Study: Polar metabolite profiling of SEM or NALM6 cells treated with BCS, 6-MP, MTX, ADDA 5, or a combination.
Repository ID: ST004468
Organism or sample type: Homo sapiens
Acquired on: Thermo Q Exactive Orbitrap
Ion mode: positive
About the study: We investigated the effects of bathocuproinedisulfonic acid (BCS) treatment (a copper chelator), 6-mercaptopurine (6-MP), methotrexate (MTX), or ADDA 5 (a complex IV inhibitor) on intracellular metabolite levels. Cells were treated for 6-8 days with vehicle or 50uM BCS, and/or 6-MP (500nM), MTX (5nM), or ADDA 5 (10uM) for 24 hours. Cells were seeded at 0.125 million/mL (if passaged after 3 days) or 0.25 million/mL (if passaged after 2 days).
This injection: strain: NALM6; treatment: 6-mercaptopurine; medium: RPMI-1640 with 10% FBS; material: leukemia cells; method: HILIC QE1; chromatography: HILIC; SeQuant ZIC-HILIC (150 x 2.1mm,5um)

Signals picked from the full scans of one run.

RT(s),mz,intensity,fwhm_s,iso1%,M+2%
656,244.045,1.5e5,15,-,-
656,141.983,7.5e4,13,-,-
656,344.108,4.9e4,16,-,-
656,307.991,4.6e4,8,-,-
656,256.985,4.0e4,10,-,-
656,137.082,3.6e4,57,-,-
656,99.055,3.4e4,26,-,-
656,270.115,2.9e4,13,-,-
657,156.990,7.0e5,15,5,37
657,198.017,2.5e5,15,-,-
657,139.988,1.5e5,18,-,-
657,157.988,1.2e5,15,-,-
657,271.997,1.2e5,16,-,-
657,169.977,1.1e5,18,-,-
657,200.012,1.1e5,15,-,-
657,115.964,9.4e4,18,-,-
657,113.963,7.3e4,18,-,-
657,255.977,6.4e4,15,-,-
657,197.001,5.0e4,20,-,-
657,117.959,4.5e4,15,-,-
657,268.001,3.8e4,11,-,-
657,311.002,3.6e4,11,-,-
657,254.120,3.5e4,34,-,-
659,156.076,6.4e5,62,7,-
659,154.990,5.7e5,16,-,-
659,228.975,3.5e5,16,-,-
659,270.001,3.2e5,16,-,-
659,226.974,2.3e5,16,-,-
659,199.015,1.7e5,13,-,-
659,230.970,1.4e5,16,-,-
659,123.040,1.3e5,23,-,-
659,181.014,1.1e5,16,-,-
659,195.025,1.0e5,15,-,-
659,229.973,7.7e4,15,-,-
659,183.010,4.7e4,8,-,-
659,330.336,4.0e4,75,-,-
659,190.107,3.6e4,82,-,-
659,164.084,3.1e4,33,-,-
659,141.051,3.0e4,11,-,-
661,307.077,6.0e5,18,11,-
661,196.016,1.8e5,21,-,-
661,164.067,1.7e5,23,-,-
661,118.079,1.7e5,54,-,-
661,365.026,3.3e4,38,-,-
661,160.983,3.2e4,10,-,-
662,263.050,5.7e4,15,-,-
662,269.038,4.1e4,21,-,-
662,188.055,3.5e4,18,-,-
662,214.180,3.4e4,34,-,-
664,415.008,4.1e4,31,-,-
664,171.040,3.4e4,43,-,-
664,181.097,3.0e4,13,-,-
664,323.015,3.0e4,29,-,-
666,211.002,6.0e4,20,-,-
666,380.093,5.3e4,38,-,-
666,252.029,3.7e4,16,-,-
666,234.077,3.5e4,20,-,-
666,221.055,3.4e4,8,-,-
666,202.143,3.2e4,10,-,-
666,227.102,2.6e4,85,-,-
667,444.031,1.6e5,15,-,-
667,590.089,8.8e4,13,-,-
670,617.946,6.2e4,11,-,-
670,154.097,5.3e4,57,-,-
670,706.081,4.6e4,21,-,-
670,192.050,3.0e4,13,-,-
672,126.055,2.4e5,36,-,-
672,124.083,1.9e5,15,-,-
672,709.934,1.9e5,25,-,-
672,124.082,1.8e5,8,-,-
672,95.060,1.7e5,64,-,-
672,277.103,9.9e4,10,-,-
672,319.065,7.9e4,43,-,-
672,428.384,7.0e4,139,-,-
672,439.224,5.6e4,62,-,-
672,359.058,5.4e4,28,-,-
672,252.992,5.2e4,8,-,-
672,706.225,5.1e4,20,-,-
672,337.076,5.0e4,89,-,-
672,445.177,4.9e4,61,-,-
672,129.066,4.8e4,26,-,-
672,827.752,4.7e4,15,-,-
672,368.165,4.4e4,25,-,-
672,312.126,4.4e4,67,-,-
672,259.092,4.4e4,11,-,-
672,421.335,4.1e4,8,-,-
672,168.069,4.1e4,18,-,-
672,134.966,4.0e4,16,-,-
672,452.103,3.8e4,8,-,-
672,206.055,3.7e4,25,-,-
672,282.116,3.6e4,16,-,-
672,224.055,3.3e4,10,-,-
672,158.117,3.3e4,11,-,-
672,485.124,3.2e4,10,-,-
672,202.118,3.0e4,13,-,-
672,207.108,2.9e4,11,-,-
672,117.066,2.8e4,23,-,-
672,233.076,2.7e4,11,-,-
672,428.083,2.6e4,11,-,-
674,181.090,2.5e5,49,-,-
674,176.103,2.3e5,90,-,-
674,370.167,1.3e5,23,-,-
674,436.222,6.1e4,49,-,-
674,467.114,5.9e4,31,-,-
674,454.096,5.6e4,10,-,-
674,116.107,4.7e4,75,-,-
674,237.196,4.3e4,57,-,-
674,166.108,4.3e4,25,-,-
674,188.128,4.2e4,95,-,-
674,343.147,4.2e4,67,-,-
674,203.150,4.1e4,25,-,-
674,238.089,3.8e4,100,-,-
674,205.060,3.6e4,36,-,-
674,278.121,3.6e4,43,-,-
674,303.082,3.5e4,13,-,-
674,462.361,3.3e4,48,-,-
674,286.055,3.3e4,31,-,-
674,200.128,2.8e4,16,-,-
675,263.087,2.3e5,16,-,-
675,194.045,3.9e4,34,-,-
675,293.097,3.8e4,11,-,-
675,313.118,3.6e4,66,-,-
675,186.039,3.5e4,38,-,-
675,212.164,3.5e4,41,-,-
675,112.095,3.5e4,31,-,-
675,321.092,3.4e4,11,-,-
675,118.122,3.2e4,16,-,-
675,159.076,2.9e4,11,-,-
675,168.029,2.5e4,16,-,-
677,621.694,4.0e4,26,-,-
677,708.510,3.7e4,13,-,-
677,387.165,3.0e4,8,-,-
679,621.443,6.5e4,15,-,-
679,828.590,5.2e4,13,-,-
679,621.568,4.3e4,21,-,-
680,144.065,3.4e5,51,8,-
680,249.071,1.4e5,15,-,-
680,245.077,1.3e5,15,-,-
680,284.060,7.9e4,53,-,-
680,142.938,5.8e4,8,-,-
680,115.039,4.8e4,31,-,-
680,182.091,4.7e4,25,-,-
680,239.012,3.4e4,39,-,-
682,213.159,4.7e4,82,-,-
684,528.940,1.4e5,18,-,-
684,206.083,1.1e5,34,-,-
684,190.118,9.2e4,36,-,-
684,384.076,9.1e4,41,-,-
684,709.648,8.1e4,26,-,-
684,259.021,7.0e4,11,-,-
684,178.071,6.2e4,56,-,-
684,412.389,5.8e4,107,-,-
684,416.985,5.5e4,11,-,-
684,214.180,4.9e4,39,-,-
684,420.318,4.6e4,74,-,-
684,451.119,4.0e4,15,-,-
684,445.382,3.6e4,59,-,-
684,226.159,3.5e4,25,-,-
684,194.084,3.5e4,62,-,-
684,180.078,3.3e4,34,-,-
684,367.005,2.7e4,16,-,-
684,397.202,2.7e4,56,-,-
685,506.958,7.1e5,18,11,-
685,547.971,2.3e5,16,27,-
685,320.061,2.1e5,15,-,-
685,613.125,1.8e5,23,33,-
685,139.018,1.7e5,34,-,-
685,579.921,1.5e5,13,-,-
685,522.931,7.4e4,13,-,-
685,523.971,7.4e4,10,-,-
685,552.002,7.0e4,13,-,-
685,517.997,6.4e4,10,-,-
685,524.955,6.0e4,15,-,-
685,536.007,5.7e4,8,-,-
685,258.916,5.6e4,16,-,-
685,97.028,5.4e4,11,-,-
685,421.335,4.3e4,18,-,-
685,561.968,4.3e4,8,-,-
685,205.086,4.3e4,61,-,-
685,533.992,4.2e4,11,-,-
685,985.969,4.1e4,8,-,-
685,227.066,4.0e4,53,-,-
685,393.290,3.8e4,93,-,-
685,578.924,3.8e4,11,-,-
685,97.027,3.8e4,13,-,-
685,581.921,3.7e4,11,-,-
685,163.111,3.3e4,64,-,-
685,178.159,3.3e4,38,-,-
685,305.061,3.3e4,15,-,-
685,132.102,3.2e4,11,-,-
685,123.091,3.2e4,11,-,-
685,557.921,3.1e4,13,-,-
687,307.077,2.9e5,16,10,-
687,710.077,1.8e5,23,-,-
687,180.044,1.7e5,30,-,-
687,563.949,1.1e5,11,-,-
687,500.970,6.6e4,11,-,-
687,124.094,5.0e4,38,-,-
687,97.991,5.0e4,34,-,-
687,182.077,3.7e4,18,-,-
